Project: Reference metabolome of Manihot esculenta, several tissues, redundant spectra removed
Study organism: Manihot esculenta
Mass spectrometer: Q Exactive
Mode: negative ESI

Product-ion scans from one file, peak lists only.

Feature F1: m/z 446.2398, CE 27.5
| m/z | rel. int. |
|---|---|
| 61.9883 | 100 |
| 59.0139 | 3 |

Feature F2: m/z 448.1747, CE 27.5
| m/z | rel. int. |
|---|---|
| 61.9884 | 100 |
| 59.0138 | 1 |

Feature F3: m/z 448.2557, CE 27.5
| m/z | rel. int. |
|---|---|
| 61.9883 | 100 |
| 59.0139 | 2 |
| 152.9958 | 2 |
| 78.9591 | 1 |

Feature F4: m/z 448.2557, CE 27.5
| m/z | rel. int. |
|---|---|
| 61.9884 | 100 |

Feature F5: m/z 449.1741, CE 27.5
| m/z | rel. int. |
|---|---|
| 152.9962 | 100 |
| 59.0139 | 29 |
| 78.9587 | 27 |
| 388.4277 | 25 |
| 61.9883 | 24 |
| 98.0680 | 17 |

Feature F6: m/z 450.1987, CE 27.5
| m/z | rel. int. |
|---|---|
| 61.9883 | 100 |
| 59.0139 | 8 |

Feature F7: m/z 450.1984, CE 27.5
| m/z | rel. int. |
|---|---|
| 61.9883 | 100 |
| 59.0139 | 2 |

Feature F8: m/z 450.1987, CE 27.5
| m/z | rel. int. |
|---|---|
| 61.9884 | 100 |

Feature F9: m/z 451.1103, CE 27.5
| m/z | rel. int. |
|---|---|
| 96.9601 | 100 |
| 96.9696 | 27 |
| 78.9591 | 14 |
| 79.9574 | 1 |

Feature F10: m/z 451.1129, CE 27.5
| m/z | rel. int. |
|---|---|
| 96.9600 | 100 |
| 96.9694 | 50 |
| 78.9590 | 29 |
| 79.9574 | 1 |

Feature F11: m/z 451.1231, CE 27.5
| m/z | rel. int. |
|---|---|
| 82.9541 | 100 |
| 289.0726 | 4 |
| 59.0139 | 3 |
| 89.0243 | 2 |
| 71.0138 | 2 |
| 109.0297 | 2 |
| 125.0243 | 2 |
| 451.1266 | 2 |
| 96.9601 | 1 |
| 137.0246 | 1 |
| 293.0886 | 1 |
| 66.9592 | 1 |
| 123.0451 | 1 |
| 245.0820 | 1 |

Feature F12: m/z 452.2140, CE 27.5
| m/z | rel. int. |
|---|---|
| 61.9883 | 100 |
| 314.1122 | 6 |
| 362.1334 | 5 |
| 299.0883 | 5 |
| 296.0647 | 5 |
| 374.1328 | 5 |
| 59.0139 | 5 |
| 241.0462 | 4 |
| 326.1123 | 4 |
| 311.0887 | 3 |
| 240.0436 | 3 |
| 298.0845 | 3 |
| 295.0618 | 3 |
| 313.1079 | 2 |
| 284.0648 | 2 |
| 310.0851 | 2 |
| 268.0700 | 2 |
| 361.1289 | 2 |

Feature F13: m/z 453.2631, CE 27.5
| m/z | rel. int. |
|---|---|
| 59.0139 | 100 |
| 238.9680 | 82 |
| 67.8948 | 70 |
| 52.9894 | 58 |

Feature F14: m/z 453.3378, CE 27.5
| m/z | rel. int. |
|---|---|
| 453.3379 | 100 |
| 153.0922 | 1 |

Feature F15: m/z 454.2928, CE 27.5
| m/z | rel. int. |
|---|---|
| 61.9883 | 100 |

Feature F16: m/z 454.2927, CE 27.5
| m/z | rel. int. |
|---|---|
| 61.9884 | 100 |

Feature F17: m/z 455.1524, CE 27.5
| m/z | rel. int. |
|---|---|
| 61.9884 | 100 |

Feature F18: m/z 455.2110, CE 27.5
| m/z | rel. int. |
|---|---|
| 115.9207 | 100 |
| 116.9286 | 66 |
| 99.9258 | 29 |
| 172.9547 | 29 |
| 71.0139 | 10 |
| 100.9334 | 9 |
| 455.2114 | 7 |
| 281.2490 | 3 |
| 279.2331 | 2 |
| 397.1706 | 1 |
| 132.9234 | 1 |

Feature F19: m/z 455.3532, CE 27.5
| m/z | rel. int. |
|---|---|
| 455.3536 | 100 |
| 407.3318 | 2 |
| 59.0138 | 2 |

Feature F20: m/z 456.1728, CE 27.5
| m/z | rel. int. |
|---|---|
| 61.9884 | 100 |
| 96.9601 | 7 |
| 59.0139 | 2 |

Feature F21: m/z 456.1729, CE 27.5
| m/z | rel. int. |
|---|---|
| 61.9883 | 100 |
| 59.0139 | 1 |
| 96.9598 | 1 |

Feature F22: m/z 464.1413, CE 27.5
| m/z | rel. int. |
|---|---|
| 61.9883 | 100 |
| 59.0139 | 1 |

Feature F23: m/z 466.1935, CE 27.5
| m/z | rel. int. |
|---|---|
| 61.9885 | 100 |
| 59.0139 | 1 |

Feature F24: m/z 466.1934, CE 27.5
| m/z | rel. int. |
|---|---|
| 61.9884 | 100 |
| 59.0139 | 2 |
| 68.9957 | 1 |
| 112.9856 | 1 |

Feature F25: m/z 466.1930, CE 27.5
| m/z | rel. int. |
|---|---|
| 61.9883 | 100 |
| 59.0139 | 9 |
| 193.0503 | 3 |
| 406.2168 | 3 |
| 89.0242 | 3 |
| 71.0138 | 2 |
| 96.9600 | 2 |
| 101.0240 | 2 |
| 134.0375 | 1 |
| 194.0547 | 1 |
| 405.2158 | 1 |
| 119.0351 | 1 |

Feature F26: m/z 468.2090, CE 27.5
| m/z | rel. int. |
|---|---|
| 61.9884 | 100 |
| 59.0139 | 1 |

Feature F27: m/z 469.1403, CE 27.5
| m/z | rel. int. |
|---|---|
| 82.9541 | 100 |
| 66.9592 | 2 |
| 349.1698 | 1 |

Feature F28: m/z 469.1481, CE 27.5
| m/z | rel. int. |
|---|---|
| 82.9541 | 100 |
| 87.0088 | 3 |
| 61.9884 | 2 |
| 78.9591 | 2 |
| 59.0139 | 1 |
| 66.9592 | 1 |

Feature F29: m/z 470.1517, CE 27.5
| m/z | rel. int. |
|---|---|
| 128.0353 | 100 |
| 341.1090 | 1 |

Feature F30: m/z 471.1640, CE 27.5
| m/z | rel. int. |
|---|---|
| 82.9542 | 100 |
| 59.0139 | 4 |
| 96.9600 | 1 |
| 61.9883 | 1 |
| 66.9592 | 1 |
